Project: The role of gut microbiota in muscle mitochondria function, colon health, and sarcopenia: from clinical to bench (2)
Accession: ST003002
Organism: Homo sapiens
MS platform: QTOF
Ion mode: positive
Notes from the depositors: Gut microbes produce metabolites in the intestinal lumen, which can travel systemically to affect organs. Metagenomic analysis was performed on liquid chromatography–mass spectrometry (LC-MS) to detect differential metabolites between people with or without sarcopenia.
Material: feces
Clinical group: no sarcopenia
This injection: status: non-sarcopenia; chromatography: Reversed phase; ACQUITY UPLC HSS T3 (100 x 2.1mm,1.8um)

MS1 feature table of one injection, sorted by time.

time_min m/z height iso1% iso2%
2.25 114.092 4.0e2 - -
2.25 131.118 3.2e2 - -
2.26 282.120 4.3e2 - -
2.26 153.980 3.0e2 - -
2.26 326.170 2.7e2 - -
2.27 208.060 1.1e3 - -
2.27 334.196 7.8e2 - -
2.27 285.134 5.7e2 - -
2.27 304.165 5.6e2 - -
2.27 301.150 4.1e2 - -
2.27 114.066 3.7e2 - -
2.28 230.042 5.4e2 - -
2.28 417.306 4.4e2 - -
2.28 169.133 4.1e2 - -
2.28 235.144 4.4e2 - -
2.28 285.112 4.0e2 - -
2.28 263.141 3.7e2 - -
2.29 299.207 4.7e2 - -
2.29 69.070 4.5e2 - -
2.29 272.232 4.4e2 - -
2.29 333.182 4.2e2 - -
2.29 246.113 3.7e2 - -
2.30 90.056 9.2e2 - -
2.30 336.191 6.4e2 - -
2.30 72.045 4.3e2 - -
2.30 156.978 3.4e2 - -
2.30 56.966 3.1e2 - -
2.31 216.102 1.3e3 - -
2.31 182.079 1.2e3 - -
2.31 142.087 9.7e2 - -
2.31 160.097 9.3e2 - -
2.31 229.133 8.6e2 - -
2.31 253.128 6.5e2 - -
2.31 98.962 4.8e2 - -
2.31 221.128 3.7e2 - -
2.32 192.068 1.2e3 - -
2.32 309.191 1.0e3 - -
2.32 122.096 6.5e2 - -
2.32 100.944 2.7e2 - -
2.32 200.091 2.7e2 - -
2.32 77.038 2.5e2 - -
2.33 197.067 1.3e3 - -
2.33 289.089 1.0e3 - -
2.33 214.051 7.7e2 - -
2.33 133.031 4.7e2 - -
2.33 332.181 4.3e2 - -
2.33 86.061 4.3e2 - -
2.33 191.022 3.6e2 - -
2.33 378.118 8.5e2 - -
2.33 130.065 8.0e2 - -
2.33 412.243 5.0e2 - -
2.33 278.186 3.8e2 - -
2.33 223.095 3.5e2 - -
2.34 367.100 1.4e3 - -
2.34 174.059 1.0e3 - -
2.34 203.139 6.4e2 - -
2.34 239.089 4.3e2 - -
2.34 309.136 3.1e2 - -
2.34 217.105 2.8e2 - -
2.35 218.139 1.6e3 - -
2.35 191.089 1.5e3 - -
2.35 295.165 9.5e2 - -
2.35 345.119 5.0e2 - -
2.35 172.133 4.5e2 - -
2.35 238.154 4.0e2 - -
2.35 151.092 3.8e2 - -
2.35 240.122 3.6e2 - -
2.35 159.993 3.1e2 - -
2.36 150.085 7.4e2 - -
2.36 295.128 6.1e2 - -
2.36 164.123 4.1e2 - -
2.36 130.087 3.9e2 - -
2.36 455.115 3.2e2 - -
2.36 337.140 2.9e2 - -
2.37 268.155 8.4e2 - -
2.37 315.191 7.0e2 - -
2.37 199.144 5.3e2 - -
2.37 114.067 3.5e2 - -
2.37 143.020 3.4e2 - -
2.37 85.029 2.8e2 - -
2.38 359.129 4.2e2 - -
2.38 177.138 3.5e2 - -
2.38 153.980 3.4e2 - -
2.38 146.060 8.9e2 - -
2.38 89.060 6.8e2 - -
2.38 159.091 6.4e2 - -
2.38 132.081 4.7e2 - -
2.39 133.086 6.6e2 - -
2.39 310.133 5.3e2 - -
2.39 359.182 4.4e2 - -
2.39 300.158 4.0e2 - -
2.39 144.081 4.0e2 - -
2.39 292.119 3.6e2 - -
2.39 181.086 3.1e2 - -
2.39 143.071 2.8e2 - -
2.40 146.117 1.3e3 - -
2.40 185.012 9.3e2 - -
2.40 253.153 7.7e2 - -
2.40 132.102 5.6e2 - -
2.40 171.033 4.1e2 - -
2.41 279.135 3.7e2 - -
2.42 322.211 8.5e2 - -
2.42 178.050 7.9e2 - -
2.42 233.149 5.9e2 - -
2.42 152.071 4.4e2 - -
2.42 107.049 3.3e2 - -
2.42 241.107 2.7e2 - -
2.43 213.087 1.3e3 - -
2.43 99.044 6.0e2 - -
2.43 97.065 5.1e2 - -
2.43 118.066 4.6e2 - -
2.43 235.068 4.3e2 - -
2.43 389.203 3.4e2 - -
2.43 141.008 3.1e2 - -
2.43 119.073 7.0e2 - -
2.43 289.125 6.5e2 - -
2.43 209.164 6.0e2 - -
2.43 252.160 5.5e2 - -
2.43 91.055 4.6e2 - -
2.43 299.110 4.1e2 - -
2.43 296.197 3.9e2 - -
2.43 111.044 3.3e2 - -
2.44 269.138 1.1e3 - -
2.44 225.074 5.9e2 - -
2.44 247.108 5.4e2 - -
2.44 213.044 4.2e2 - -
2.44 324.147 3.5e2 - -
2.44 206.117 2.8e2 - -
2.45 289.212 9.8e2 - -
2.45 288.108 5.4e2 - -
2.45 199.095 4.0e2 - -
2.45 165.054 3.7e2 - -
2.46 253.070 9.5e2 - -
2.46 243.086 9.2e2 - -
2.46 229.097 4.6e2 - -
2.46 109.065 4.2e2 - -
2.46 95.086 2.7e2 - -
2.47 127.039 5.6e2 - -
2.47 232.097 5.6e2 - -
2.47 223.058 5.5e2 - -
2.47 201.076 4.7e2 - -
2.47 182.078 3.7e2 - -
2.47 167.070 2.8e2 - -
2.47 144.048 1.2e3 - -
2.47 231.120 1.2e3 - -
2.47 290.147 1.2e3 - -
2.47 391.159 5.0e2 - -
2.47 452.160 3.0e2 - -
2.47 297.144 2.7e2 - -
2.48 266.138 6.4e2 - -
2.48 90.056 4.4e2 - -
2.48 81.034 4.1e2 - -
2.48 191.022 3.4e2 - -
2.49 192.138 1.5e3 - -
2.49 234.123 7.8e2 - -
2.49 259.201 5.8e2 - -
2.49 103.123 4.6e2 - -
2.49 311.159 4.1e2 - -
2.50 323.196 1.2e3 - -
2.50 295.165 1.1e3 - -
2.50 296.161 7.6e2 - -
2.50 241.106 4.8e2 - -
2.50 272.128 4.8e2 - -
2.50 227.149 4.3e2 - -
2.50 56.966 3.3e2 - -
2.51 466.160 1.3e3 - -
2.51 367.149 7.1e2 - -
2.51 294.216 5.1e2 - -
2.51 310.184 3.6e2 - -
2.51 324.195 3.5e2 - -
2.52 260.066 8.7e2 - -
2.52 309.181 8.4e2 - -
2.52 198.123 3.2e2 - -
2.52 285.180 3.0e2 - -
2.52 289.939 3.0e2 - -
2.52 258.217 1.5e3 - -
2.52 196.095 7.8e2 - -
2.52 411.214 3.4e2 - -
2.53 197.118 5.2e2 - -
2.53 174.113 5.1e2 - -
2.53 139.075 4.7e2 - -
2.53 250.143 3.4e2 - -
2.53 181.086 3.4e2 - -
2.53 300.191 2.7e2 - -
2.54 263.142 8.8e2 - -
2.54 286.142 2.8e2 - -
2.55 120.081 1.2e3 - -
2.55 331.222 5.3e2 - -
2.55 136.930 4.4e2 - -
2.55 366.129 3.0e2 - -
2.56 314.207 1.1e3 - -
2.56 267.133 7.8e2 - -
2.56 190.050 6.1e2 - -
2.56 322.211 4.3e2 - -
2.56 211.058 4.0e2 - -
2.56 346.233 3.8e2 - -
2.57 279.144 1.1e3 - -
2.57 200.140 1.1e3 - -
2.57 228.124 6.3e2 - -
2.57 114.067 5.8e2 - -
